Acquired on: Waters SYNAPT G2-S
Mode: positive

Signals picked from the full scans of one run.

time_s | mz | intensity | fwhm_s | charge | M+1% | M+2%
18 | 325.2091 | 3.7e2 | 28 | - | - | -
26 | 233.1630 | 4.4e2 | 48 | - | - | -
26 | 823.7480 | 3.7e2 | 45 | - | - | -
26 | 561.3723 | 3.5e2 | 20 | - | - | -
35 | 246.1260 | 4.4e2 | 28 | - | - | -
35 | 170.0960 | 2.5e2 | 33 | - | - | -
38 | 804.2539 | 4.3e2 | 45 | - | - | -
38 | 194.1184 | 4.2e2 | 40 | - | - | -
38 | 768.6999 | 3.7e2 | 40 | - | - | -
38 | 239.1467 | 3.5e2 | 48 | - | - | -
38 | 268.9775 | 3.4e2 | 44 | - | - | -
38 | 834.7488 | 3.2e2 | 52 | - | - | -
38 | 750.5603 | 2.8e2 | 32 | - | - | -
38 | 149.0818 | 2.3e2 | 40 | - | - | -
43 | 629.3164 | 4.7e2 | 33 | - | - | -
43 | 167.0345 | 3.8e2 | 52 | - | - | -
43 | 319.1152 | 3.7e2 | 37 | - | - | -
43 | 324.2310 | 3.5e2 | 33 | - | - | -
43 | 207.1483 | 2.7e2 | 28 | - | - | -
46 | 346.3081 | 9.1e2 | 64 | - | - | -
46 | 763.2249 | 5.9e2 | 40 | - | - | -
46 | 614.1712 | 4.2e2 | 24 | - | - | -
46 | 311.2025 | 3.9e2 | 21 | - | - | -
46 | 585.2830 | 3.3e2 | 40 | - | - | -
46 | 811.7527 | 2.9e2 | 20 | - | - | -
51 | 693.1789 | 5.3e2 | 48 | - | - | -
51 | 349.1809 | 4.7e2 | 32 | - | - | -
51 | 519.1377 | 4.6e2 | 35 | - | - | -
51 | 268.2995 | 3.9e2 | 32 | - | - | -
51 | 184.1817 | 3.5e2 | 25 | - | - | -
51 | 278.1079 | 3.1e2 | 48 | - | - | -
51 | 489.0516 | 2.7e2 | 20 | - | - | -
51 | 690.1982 | 2.4e2 | 28 | - | - | -
55 | 664.4461 | 7.9e2 | 40 | - | - | -
55 | 631.1095 | 5.4e2 | 52 | - | - | -
55 | 381.1080 | 4.7e2 | 32 | - | - | -
55 | 193.1439 | 4.0e2 | 24 | - | - | -
55 | 509.3554 | 3.9e2 | 40 | - | - | -
55 | 227.1985 | 3.4e2 | 15 | - | - | -
55 | 298.0446 | 2.6e2 | 21 | - | - | -
59 | 140.0026 | 7.7e2 | 28 | - | - | -
59 | 372.0634 | 4.5e2 | 52 | - | - | -
59 | 789.6275 | 2.5e2 | 17 | - | - | -
63 | 158.0117 | 4.1e2 | 28 | - | - | -
101 | 538.1604 | 1.7e3 | 16 | - | - | -
118 | 376.2585 | 1.5e3 | 21 | - | - | -
122 | 590.1918 | 1.5e3 | 87 | - | - | -
122 | 322.2123 | 1.3e3 | 50 | - | - | -
122 | 574.2179 | 1.3e3 | 108 | - | - | -
122 | 536.2616 | 1.2e3 | 45 | - | - | -
122 | 572.4328 | 9.5e2 | 21 | - | - | -
126 | 812.6061 | 1.6e3 | 41 | - | - | -
126 | 309.2171 | 1.5e3 | 70 | - | - | -
126 | 288.2160 | 1.4e3 | 36 | - | - | -
126 | 175.0475 | 1.1e3 | 21 | - | - | -
126 | 528.4078 | 1.0e3 | 16 | - | - | -
126 | 176.8752 | 9.5e2 | 41 | - | - | -
126 | 211.9131 | 9.0e2 | 25 | - | - | -
126 | 165.0484 | 8.1e2 | 29 | - | - | -
126 | 484.3803 | 6.8e2 | 24 | - | - | -
131 | 769.5442 | 1.2e3 | 26 | - | - | -
131 | 399.2479 | 1.0e3 | 41 | - | - | -
131 | 819.5965 | 9.9e2 | 41 | - | - | -
131 | 105.9541 | 9.9e2 | 58 | - | - | -
131 | 842.5175 | 7.9e2 | 58 | - | - | -
134 | 357.0123 | 1.3e3 | 38 | - | - | -
134 | 297.0456 | 9.6e2 | 224 | - | - | -
134 | 269.9655 | 8.9e2 | 29 | - | - | -
134 | 716.5159 | 8.5e2 | 29 | - | - | -
134 | 746.5641 | 7.6e2 | 29 | - | - | -
134 | 710.2033 | 7.6e2 | 21 | - | - | -
134 | 118.0651 | 6.7e2 | 34 | - | - | -
139 | 726.2267 | 1.4e3 | 45 | - | - | -
139 | 686.4326 | 1.3e3 | 42 | - | - | -
139 | 334.3367 | 1.3e3 | 181 | - | - | -
139 | 631.3116 | 1.2e3 | 29 | - | - | -
139 | 650.4379 | 9.7e2 | 34 | - | - | -
139 | 416.0355 | 8.9e2 | 42 | - | - | -
139 | 548.3318 | 8.3e2 | 21 | - | - | -
143 | 823.5310 | 1.6e3 | 36 | - | - | -
143 | 802.2525 | 1.6e3 | 38 | - | - | -
143 | 179.0354 | 1.4e3 | 41 | - | - | -
143 | 144.9821 | 1.1e3 | 65 | - | - | -
143 | 807.4179 | 1.0e3 | 33 | - | - | -
143 | 120.9821 | 1.0e3 | 36 | - | - | -
143 | 267.9672 | 9.9e2 | 38 | - | - | -
143 | 348.3251 | 9.0e2 | 46 | - | - | -
143 | 810.4876 | 8.6e2 | 58 | - | - | -
143 | 800.5489 | 8.3e2 | 33 | - | - | -
143 | 763.2138 | 8.2e2 | 46 | - | - | -
143 | 112.8958 | 7.4e2 | 33 | - | - | -
148 | 620.3929 | 1.6e3 | 24 | - | - | -
148 | 660.4176 | 1.4e3 | 29 | - | - | -
148 | 538.1611 | 1.1e3 | 133 | - | - | -
148 | 489.3142 | 1.1e3 | 75 | - | - | -
148 | 371.0631 | 1.0e3 | 167 | - | - | -
148 | 825.5766 | 8.9e2 | 21 | - | - | -
148 | 181.0334 | 6.8e2 | 36 | - | - | -
151 | 562.3463 | 1.6e3 | 29 | - | - | -
151 | 824.5385 | 1.4e3 | 29 | - | - | -
